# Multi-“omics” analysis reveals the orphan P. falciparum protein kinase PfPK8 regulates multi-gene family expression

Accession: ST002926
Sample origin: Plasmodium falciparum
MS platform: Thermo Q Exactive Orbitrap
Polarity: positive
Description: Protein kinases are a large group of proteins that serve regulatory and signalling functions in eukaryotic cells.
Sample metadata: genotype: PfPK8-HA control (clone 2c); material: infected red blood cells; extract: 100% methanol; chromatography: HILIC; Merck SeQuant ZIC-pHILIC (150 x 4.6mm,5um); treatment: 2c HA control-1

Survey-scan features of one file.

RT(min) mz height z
3.97 813.619 2.1e6 -
3.99 770.567 4.9e6 -
4.01 811.603 6.6e6 -
4.02 781.557 6.9e6 -
4.02 87.176 2.5e6 -
4.02 796.584 2.0e6 -
4.02 795.573 1.7e6 -
4.02 741.526 1.6e6 -
4.04 782.569 3.9e7 -
4.04 756.554 3.7e7 1
4.04 785.588 2.3e7 -
4.04 747.572 1.2e7 -
4.04 714.506 3.8e6 -
4.04 86.952 2.6e6 -
4.04 89.842 2.0e6 -
4.04 87.287 1.5e6 -
4.04 778.537 1.4e6 -
4.05 87.400 3.8e6 -
4.05 87.624 3.6e6 -
4.05 728.520 3.3e6 1
4.05 87.176 3.0e6 -
4.07 786.600 6.4e7 1
4.07 780.553 1.5e7 -
4.07 744.550 9.9e6 1
4.07 772.584 9.1e6 -
4.07 812.613 5.4e6 -
4.07 731.540 4.1e6 -
4.07 743.539 3.5e6 -
4.07 760.471 1.9e6 -
4.07 769.555 1.9e6 -
4.08 758.569 9.6e7 1
4.08 732.553 4.5e7 1
4.08 760.731 3.6e6 1
4.08 87.511 1.8e6 -
4.08 717.526 1.7e6 -
4.10 87.623 3.7e6 -
4.10 754.537 3.2e6 1
4.13 774.600 1.7e7 -
4.13 730.535 8.6e6 -
4.13 707.541 4.0e6 -
4.13 773.588 3.6e6 -
4.13 704.521 3.6e6 -
4.13 771.572 1.9e6 -
4.13 715.510 1.7e6 -
4.14 760.585 2.8e8 1
4.14 746.568 2.5e7 -
4.14 720.552 7.2e6 1
4.14 742.535 6.2e6 -
4.14 190.144 1.7e6 -
4.17 705.526 1.4e6 -
4.19 762.593 3.9e7 -
4.19 718.537 9.7e6 1
4.19 706.538 9.0e6 -
4.19 775.604 8.1e6 -
4.19 716.520 4.5e6 -
4.19 223.064 2.5e6 -
4.19 87.735 1.9e6 -
4.21 734.569 4.7e7 1
4.21 432.238 1.6e7 1
4.21 748.582 6.5e6 1
4.21 680.986 1.5e6 -
4.25 632.299 2.0e6 -
4.25 651.636 1.8e6 -
4.25 623.496 1.6e6 -
4.25 650.012 1.5e6 -
4.25 651.746 1.5e6 -
4.28 415.211 7.0e6 1
4.28 658.315 2.2e6 -
4.28 656.080 2.1e6 -
4.28 675.981 2.0e6 -
4.28 719.895 1.8e6 -
4.28 609.887 1.6e6 -
4.30 645.208 3.7e6 -
4.30 627.798 2.2e6 -
4.30 671.924 2.2e6 -
4.31 667.422 3.5e6 -
4.31 658.717 2.1e6 -
4.31 780.114 1.4e6 -
4.33 641.105 3.0e6 -
4.33 651.523 2.5e6 -
4.33 641.631 2.3e6 -
4.33 676.228 2.3e6 -
4.33 665.975 2.2e6 -
4.33 626.842 2.2e6 -
4.33 641.407 2.1e6 -
4.33 671.723 2.1e6 -
4.33 636.606 2.0e6 -
4.33 649.910 2.0e6 -
4.33 741.590 1.5e6 -
4.33 631.622 1.4e6 -
4.33 627.998 1.4e6 -
4.35 666.198 3.2e6 -
4.35 623.396 3.1e6 -
4.35 680.649 2.9e6 -
4.35 680.875 2.7e6 -
4.35 689.436 2.2e6 -
4.35 660.973 2.1e6 -
4.35 667.219 1.9e6 2
4.35 636.703 1.9e6 -
4.36 654.213 3.8e6 -
4.36 661.084 3.2e6 3
4.36 658.616 2.8e6 -
4.36 651.299 2.1e6 -
4.36 646.409 2.1e6 -
4.36 690.436 1.7e6 -
4.36 720.008 1.4e6 -
4.38 666.086 3.1e6 -
4.38 671.623 2.7e6 -
4.38 656.305 2.6e6 -
4.38 651.192 2.4e6 -
4.38 685.433 2.3e6 3
4.38 654.416 2.2e6 -
4.38 690.658 2.2e6 -
4.38 680.762 2.1e6 -
4.38 618.893 2.0e6 -
4.38 87.735 1.6e6 -
4.38 695.550 1.5e6 -
4.39 640.907 3.2e6 -
4.39 676.325 3.0e6 -
4.39 645.308 2.8e6 -
4.39 670.979 2.7e6 -
4.39 675.981 2.5e6 -
4.39 705.111 2.5e6 -
4.39 667.520 2.4e6 -
4.39 632.202 2.1e6 -
4.39 626.954 2.1e6 -
4.39 641.740 2.1e6 -
4.39 715.005 2.0e6 -
4.39 623.193 1.9e6 -
4.39 714.892 1.7e6 -
4.39 693.534 1.7e6 -
4.39 671.313 1.6e6 -
4.39 653.914 1.4e6 -
4.41 703.574 8.1e6 1
4.41 636.403 5.1e6 -
4.41 646.520 3.6e6 -
4.41 663.020 3.3e6 -
4.41 649.810 3.3e6 -
4.41 656.415 3.2e6 -
4.41 640.807 2.9e6 -
4.41 627.698 2.9e6 -
4.41 632.101 2.8e6 -
4.41 627.899 2.3e6 -
4.41 636.306 2.3e6 -
4.41 675.545 2.2e6 3
4.41 663.219 2.2e6 -
4.41 671.524 2.0e6 2
4.41 646.743 1.9e6 -
4.41 636.904 1.8e6 -
4.41 700.218 1.8e6 -
4.41 705.222 1.8e6 -
4.41 695.660 1.7e6 -
4.41 617.168 1.7e6 -
4.41 676.094 1.5e6 3
4.41 616.946 1.4e6 -
4.42 649.710 3.8e6 -
4.42 654.112 3.4e6 -
4.42 667.321 3.0e6 -
4.42 648.409 2.4e6 -
4.42 670.756 2.3e6 3
4.42 700.330 2.1e6 -
4.42 641.517 2.0e6 3
4.42 695.438 2.0e6 -
4.42 622.174 2.0e6 -
4.42 628.305 1.9e6 -
4.42 618.792 1.7e6 -
4.42 631.733 1.7e6 -
4.42 648.228 1.5e6 -
4.42 646.298 1.5e6 3
4.42 623.496 1.5e6 -
4.42 705.444 1.5e6 -
4.42 747.093 1.4e6 -
4.42 631.522 1.4e6 -
4.42 624.397 1.4e6 -
4.44 670.868 2.8e6 3
4.44 651.412 2.3e6 -
4.44 661.307 2.2e6 -
4.44 671.823 2.1e6 -
4.44 645.110 1.9e6 -
4.44 665.865 1.7e6 -
4.44 627.497 1.6e6 -
4.44 749.249 1.5e6 -
4.44 622.061 1.4e6 -
4.45 641.006 3.2e6 -
4.45 636.507 2.9e6 -
4.45 662.919 2.6e6 -
4.45 675.759 2.5e6 -
4.45 656.191 2.4e6 3
4.45 695.326 2.4e6 -
4.45 661.196 2.2e6 -
4.45 690.769 2.1e6 -
4.45 685.655 2.1e6 -
4.45 636.602 2.0e6 -
4.45 676.030 2.0e6 -
4.45 711.449 1.7e6 -
4.45 612.389 1.6e6 -
4.45 631.900 1.5e6 -
4.47 680.429 2.8e6 -
4.47 627.797 2.6e6 -
4.47 685.542 2.0e6 3
